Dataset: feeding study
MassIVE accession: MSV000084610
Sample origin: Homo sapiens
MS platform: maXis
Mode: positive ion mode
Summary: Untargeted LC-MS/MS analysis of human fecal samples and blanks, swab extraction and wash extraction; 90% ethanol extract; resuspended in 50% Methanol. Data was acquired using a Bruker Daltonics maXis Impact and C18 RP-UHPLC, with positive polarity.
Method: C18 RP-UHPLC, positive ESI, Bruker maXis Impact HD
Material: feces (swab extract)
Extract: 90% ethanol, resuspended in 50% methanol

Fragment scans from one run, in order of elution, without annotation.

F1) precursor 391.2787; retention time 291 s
strong (>30%): 355.258
medium (5-30%): 95.084 105.068 107.084 119.084 121.099 131.084 133.099 135.115 145.099 147.115 149.094 149.130 157.099 159.115 161.130 171.114 173.130 175.146 185.130 199.145 201.161 207.135 213.161 215.176 225.161 227.176 241.192 247.166 261.181 319.238 337.248 356.261 373.268
weak (<5%): 109.099 338.251

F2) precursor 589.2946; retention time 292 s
strong (>30%): 464.212 465.219 466.225
medium (5-30%): 299.136 333.180 343.162 346.187 348.204 349.207 392.193 405.201 406.208 407.211 421.232 422.234 447.210 467.230 589.294
weak (<5%): 181.083 297.122 300.138 301.152 334.184 344.170 347.192 362.216 393.197 404.194 420.225 448.213 450.198 468.236 571.285 572.276 587.283

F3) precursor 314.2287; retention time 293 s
strong (>30%): 85.027
medium (5-30%): 81.069 86.029 93.068 95.083 97.061 105.031 107.084 109.100 111.044 119.083 123.080 125.058 131.083 133.097 135.078 137.094 139.110 144.102 145.101 149.060 151.109 153.089 153.124 155.113 157.015 157.050 157.098 159.116 175.109 181.088 197.072 255.154 278.243 314.229
weak (<5%): 156.086

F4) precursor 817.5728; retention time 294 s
strong (>30%): 355.260 373.270
medium (5-30%): 337.249 353.245 356.263 371.255 374.274 389.265
weak (<5%): 147.115 159.115 161.131 207.136 213.161 227.176 229.156 241.192 245.150 247.167 259.167 261.183 319.239 335.234 338.253 354.247 357.266 372.259 375.276 390.268 391.280 392.284 407.275 408.276

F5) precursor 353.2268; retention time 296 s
strong (>30%): 145.098 336.251 353.226
medium (5-30%): 81.070 93.070 95.083 105.068 107.084 119.086 121.099 123.079 131.082 133.100 135.078 137.094 139.074 143.085 147.114 157.099 159.113 161.103 161.130 171.118 173.131 179.068 183.113 196.131 199.147 201.161 205.122 209.132 213.161 334.231 335.233 337.251 351.207

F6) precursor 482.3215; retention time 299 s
strong (>30%): 184.072
medium (5-30%): 104.105 110.071 123.041 125.000 156.074 185.072 213.165 223.091 237.109 253.198 411.289 434.336 480.342
weak (<5%): 95.085 107.085 121.100 123.079 127.073 133.100 135.115 137.058 145.099 147.117 173.082 177.087 181.083 193.080 195.100 251.123 267.117 281.226 284.247 295.113 464.277 479.339

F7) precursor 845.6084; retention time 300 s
strong (>30%): 355.261 356.265 373.272 383.292
medium (5-30%): 251.180 283.204 337.248 347.274 365.283 366.283 374.275 384.296 401.303 402.304 419.314 432.277 433.280 437.299 843.487
weak (<5%): 123.039 181.085 245.150 247.168 269.189 287.201 319.240 357.269 385.305 420.320 431.274 434.282 437.221 438.303 439.225 441.238 770.496

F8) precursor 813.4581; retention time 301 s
strong (>30%): 355.262 373.272
medium (5-30%): 247.168 337.252 356.265 374.275
weak (<5%): 147.116 159.116 161.132 211.147 213.163 229.158 235.168 245.153 259.168 261.183 319.241 338.255 391.283

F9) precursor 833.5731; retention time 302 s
strong (>30%): 353.247 371.257 389.267 431.275
medium (5-30%): 209.077 245.154 335.235 354.250 355.260 372.260 373.272 390.269 407.279 429.258 430.261 447.267
weak (<5%): 97.064 123.042 123.080 211.094 237.114 267.124 271.168 356.264 374.277 391.277 408.282 424.308 425.209 425.287 426.318 427.194 432.280 444.295 449.284 459.219

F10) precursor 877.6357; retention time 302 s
strong (>30%): 173.020 323.235 341.245 355.263 359.256 377.266 395.292 397.310 415.318 433.328
medium (5-30%): 209.077 255.209 271.206 325.255 343.262 353.246 354.253 356.266 360.259 371.256 373.270 379.296 389.269 396.298 398.315 413.303 414.307 416.321 431.313 434.333 449.322 468.310 469.202 471.188 471.218 475.209

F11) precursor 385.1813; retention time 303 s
strong (>30%): 317.225 335.235 353.246 371.256
medium (5-30%): 95.085 119.085 133.101 143.085 145.100 147.116 157.100 159.116 169.100 173.132 175.111 183.116 185.132 197.132 199.147 209.131 211.147 223.149 225.125 225.163 227.142 229.158 235.148 241.157 243.138 243.173 245.153 253.157 271.168 297.185 307.240 311.200

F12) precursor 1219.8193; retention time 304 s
strong (>30%): 353.247 371.257 389.268 407.278
medium (5-30%): 271.169 335.236 354.250 355.261 372.261 373.271 390.271 408.282 795.539 813.548 814.551
weak (<5%): 245.153 317.227 336.239 356.264 374.275 391.275 409.284 796.541 797.549 815.555

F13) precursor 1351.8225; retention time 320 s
strong (>30%): 423.365 441.376 442.379
medium (5-30%): 141.019 147.066 159.030 163.061 305.089 309.120 323.098 405.355 424.369 443.382 599.399 600.402 605.445 617.409 635.419 797.474 798.478 943.534 944.535
weak (<5%): 129.056 177.040 203.181 217.197 221.193 247.207 315.271 383.332 425.372 459.387 581.388 618.412 636.422 781.477

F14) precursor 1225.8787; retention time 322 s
strong (>30%): 355.266 373.277
medium (5-30%): 356.270 374.280 391.288 799.576 817.588 818.591
weak (<5%): 337.255 357.273 375.283 392.291 781.566 782.568 800.580 801.583 819.595

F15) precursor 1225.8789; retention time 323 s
strong (>30%): 355.266 373.277
medium (5-30%): 356.270 374.280 391.288 817.588 818.588
weak (<5%): 97.065 99.044 189.167 313.216 337.252 357.278 373.224 375.281 392.297 409.294 423.366 441.374 442.380 599.397 781.570 782.557 799.575 800.578 801.585 819.592 935.503 1223.737

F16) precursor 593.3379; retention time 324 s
strong (>30%): 180.103 303.173
medium (5-30%): 124.077 181.107 301.157 304.176 343.169 344.175 468.253
weak (<5%): 164.072 302.161 305.179 345.179 466.237 469.256

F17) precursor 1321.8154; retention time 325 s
strong (>30%): 423.366 441.377 442.379
medium (5-30%): 141.019 203.182 279.110 305.091 405.355 424.370 443.383 599.398 600.403 605.447 617.411 635.421 767.465
weak (<5%): 129.056 147.066 159.030 177.041 217.197 219.176 221.190 247.208 315.271 323.101 355.265 373.274 383.334 425.373 459.386 581.389 618.413 636.425 768.466 781.483

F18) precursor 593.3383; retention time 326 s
strong (>30%): 180.103 303.173
medium (5-30%): 124.077 181.107 301.158 304.176 343.169 344.175 468.254
weak (<5%): 164.072 302.161 305.179 345.179 357.282 358.286 466.238 469.257

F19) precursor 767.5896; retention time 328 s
strong (>30%): 141.019 203.181 357.283 423.367 424.371 441.378
medium (5-30%): 109.102 135.118 147.119 149.134 159.030 161.134 163.149 175.150 177.040 177.166 189.166 191.181 193.160 201.166 205.161 207.176 215.181 217.198 219.177 221.192 229.198 233.192 243.214 247.208 339.271 358.285 383.335 405.356 442.380 599.399

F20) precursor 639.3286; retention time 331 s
strong (>30%): 180.104 301.158 303.173 343.170
medium (5-30%): 124.077 181.107 226.092 302.161 304.177 344.176 345.179 349.162 468.254 469.258 514.240
weak (<5%): 122.061 123.042 123.082 137.060 164.073 166.087 182.107 209.081 227.098 237.115 305.179 323.147 350.167 466.237 467.238 515.245 516.243 636.372

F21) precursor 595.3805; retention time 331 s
strong (>30%): 180.104 188.073 205.101 303.174 337.257
medium (5-30%): 97.065 123.043 159.094 181.107 195.103 206.101 209.082 213.167 227.145 304.176 319.245 323.150 338.260 343.169 344.172 351.183 351.219 468.255 469.257 541.349 542.351 592.418
weak (<5%): 124.078 135.118 189.073 193.084 237.113 287.143 295.156 345.173 593.350

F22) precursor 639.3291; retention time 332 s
strong (>30%): 180.104 301.158 303.174 343.170
medium (5-30%): 124.077 181.107 226.093 302.162 304.177 344.176 349.162 468.254 514.243
weak (<5%): 123.043 137.060 164.073 166.087 182.110 209.082 227.095 305.180 345.181 350.165 351.164 466.238 469.257 515.245 637.312

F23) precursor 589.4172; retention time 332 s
strong (>30%): 421.352 422.355 439.361
medium (5-30%): 95.087 109.102 111.081 121.102 123.082 135.117 139.113 145.102 149.134 159.119 161.135 163.149 175.150 177.166 180.105 185.134 187.148 189.167 199.150 201.165 203.181 213.164 215.182 219.178 221.193 245.193 267.212 273.224 285.228 343.173 409.353 423.362 440.365

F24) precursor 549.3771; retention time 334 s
strong (>30%): 412.242 468.307 547.389
medium (5-30%): 89.061 99.046 109.065 123.045 133.089 165.098 179.107 195.103 197.081 237.114 244.141 277.107 288.176 306.193 307.190 324.190 329.162 350.218 362.249 368.212 369.218 376.227 394.245 413.248 438.275 456.282 469.306 500.314 512.352 513.354 544.338 546.317 547.311

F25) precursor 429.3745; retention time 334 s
strong (>30%): 84.082 129.104 130.088 133.066 147.116 159.118 411.364 412.367 413.309
medium (5-30%): 95.087 97.066 99.045 105.070 107.087 109.102 119.087 121.102 123.043 123.082 131.090 133.105 135.119 145.103 151.114 161.133 173.132 197.081 199.150 201.166 211.149 223.095 255.212 355.267 367.301 395.300 429.376

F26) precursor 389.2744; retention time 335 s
strong (>30%): 157.104 159.119 353.253 389.275
medium (5-30%): 81.071 93.071 95.087 105.072 107.087 109.102 119.087 121.102 131.087 133.103 135.118 145.102 147.119 149.135 161.135 163.114 171.119 173.135 175.115 177.129 189.130 195.139 197.134 199.150 213.167 227.182 235.173 335.241 337.257 354.258 355.268 371.264

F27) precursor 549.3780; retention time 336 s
strong (>30%): 468.306 547.388
medium (5-30%): 89.060 97.065 109.066 113.061 121.103 123.082 137.060 137.098 144.082 165.054 176.114 179.073 193.085 262.166 288.167 293.142 306.196 307.157 319.196 324.191 325.192 335.219 368.213 376.224 412.186 412.238 413.245 456.282 469.308 470.306 512.350 513.351 544.341 547.318

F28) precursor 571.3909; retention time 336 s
strong (>30%): 123.043 412.242 468.305
medium (5-30%): 89.060 123.083 137.058 137.100 139.076 165.098 179.069 181.085 193.087 197.081 209.082 211.095 221.117 223.091 237.111 253.107 267.120 269.143 281.133 295.155 311.150 313.164 324.189 325.166 329.163 350.211 368.214 394.239 456.270 469.308 470.307 512.336 556.374

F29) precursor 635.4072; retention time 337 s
strong (>30%): 635.406
medium (5-30%): 355.268 563.385 564.392
weak (<5%): 97.067 101.060 109.066 113.061 123.081 139.078 169.089 180.104 181.087 189.167 207.178 209.119 211.098 223.097 247.168 277.152 295.156 301.161 303.172 335.227 337.260 338.261 343.171 349.166 356.274 357.283 373.278 427.200 445.208 446.220 565.390 633.418

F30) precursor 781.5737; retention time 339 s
strong (>30%): 337.258 355.269 373.280
medium (5-30%): 338.262 356.272 357.284 374.283 389.274 391.290 392.294
weak (<5%): 99.045 123.043 145.102 147.118 149.135 159.118 165.128 173.135 175.150 195.102 197.082 199.152 209.082 213.169 215.184 247.172 259.173 261.187 273.190 319.247 320.250 339.274 358.287 375.286 387.325 393.297

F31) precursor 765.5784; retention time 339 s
strong (>30%): 355.269 357.285 373.279
medium (5-30%): 337.258 356.273 358.288 374.284 391.290 439.363
weak (<5%): 135.119 141.019 147.119 149.135 159.118 161.135 163.150 175.150 181.125 193.126 195.139 201.167 203.181 207.139 215.183 245.192 247.173 261.188 275.205 319.245 338.259 339.273 340.278 359.291 375.290 392.295 421.354

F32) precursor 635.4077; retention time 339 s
strong (>30%): 635.407
medium (5-30%): 563.387 564.387
weak (<5%): 95.085 97.067 99.045 101.060 109.067 113.060 123.043 125.063 137.059 137.097 163.077 169.087 180.103 181.086 193.085 195.103 197.081 209.084 221.120 223.096 255.123 305.147 323.153 327.186 329.155 337.255 351.181 355.267 373.281 565.389 632.452 633.339 633.434

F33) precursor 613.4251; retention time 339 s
strong (>30%): 131.072
medium (5-30%): 103.076 117.092 121.102 123.043 123.083 132.076 137.059 153.095 179.071 181.086 189.114 193.085 195.102 197.084 209.083 221.121 223.094 237.115 253.147 267.125 293.142 295.122 295.155 341.166 353.204 611.358
weak (<5%): 111.082 153.051 255.128 281.143 293.178 297.136 311.154 351.189 611.313

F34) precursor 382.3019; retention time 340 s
strong (>30%): 85.029 109.103 123.119 382.300
medium (5-30%): 69.071 83.088 93.071 95.087 97.102 105.071 107.085 109.066 111.120 121.066 121.102 123.045 123.081 133.103 135.118 137.099 137.133 144.104 145.106 147.119 151.115 153.129 171.069 177.166 179.109 203.182 211.100 223.097 237.116 241.146 253.147 255.161

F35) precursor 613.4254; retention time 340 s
strong (>30%): 123.044 131.072 181.087 237.113
medium (5-30%): 99.045 103.076 115.076 123.081 125.021 137.058 169.089 179.071 179.107 189.118 193.089 195.103 197.079 209.081 221.119 223.100 251.130 253.103 267.125 277.145 279.125 295.123 295.156 297.134 309.133 311.151 329.164 341.164 353.169 369.192 557.169 611.314

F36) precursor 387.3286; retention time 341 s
strong (>30%): 115.088 123.084 159.118 199.151 213.167 255.124 337.259 355.270
medium (5-30%): 70.067 85.030 95.087 109.067 109.102 111.083 116.073 119.088 121.103 123.043 131.088 135.120 137.097 145.103 147.118 149.099 151.112 157.100 161.133 171.119 173.137 187.152 197.134 207.138 223.150 247.173 253.200 351.310

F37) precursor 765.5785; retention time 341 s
strong (>30%): 197.081 355.269 357.285 373.279
medium (5-30%): 97.065 121.103 123.043 123.083 127.077 133.103 137.060 137.098 139.076 153.092 179.108 181.083 193.086 195.142 209.082 211.094 247.174 251.130 267.125 307.152 329.163 337.261 345.189 356.270 358.290 369.191 374.276 391.292 439.371 459.233 763.393 763.457

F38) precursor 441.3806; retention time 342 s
strong (>30%): 109.103 119.088 121.103 123.082 133.102 135.119 147.120 161.135 163.152 175.151 189.166 203.182
medium (5-30%): 79.056 95.088 105.072 107.088 123.044 123.118 134.105 137.136 139.076 145.104 149.134 159.117 179.109 179.146 181.085 187.151 193.089 201.165 209.080 221.195 223.098 235.137 237.114 423.373

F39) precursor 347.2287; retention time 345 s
strong (>30%): 165.094 203.110
medium (5-30%): 81.071 93.072 95.087 107.087 109.104 119.087 123.083 135.082 137.097 147.119 149.098 151.078 157.105 159.120 163.115 166.098 175.114 177.095 189.094 189.132 190.099 191.109 199.115 204.113 205.126 217.126 231.142 311.204 329.216
weak (<5%): 121.066 133.104 149.135 201.132 229.127

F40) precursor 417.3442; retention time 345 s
strong (>30%): 119.088
medium (5-30%): 107.087 109.103 120.091 123.081 135.083 135.120 145.103 147.120 159.119 161.135 183.121 199.151 209.137 213.171 251.184 253.198 255.215 269.196 381.323 415.311
weak (<5%): 91.055 95.087 121.104 137.098 143.089 149.136 169.103 185.136 201.166 203.183 209.084 227.183 255.125 271.214 399.332
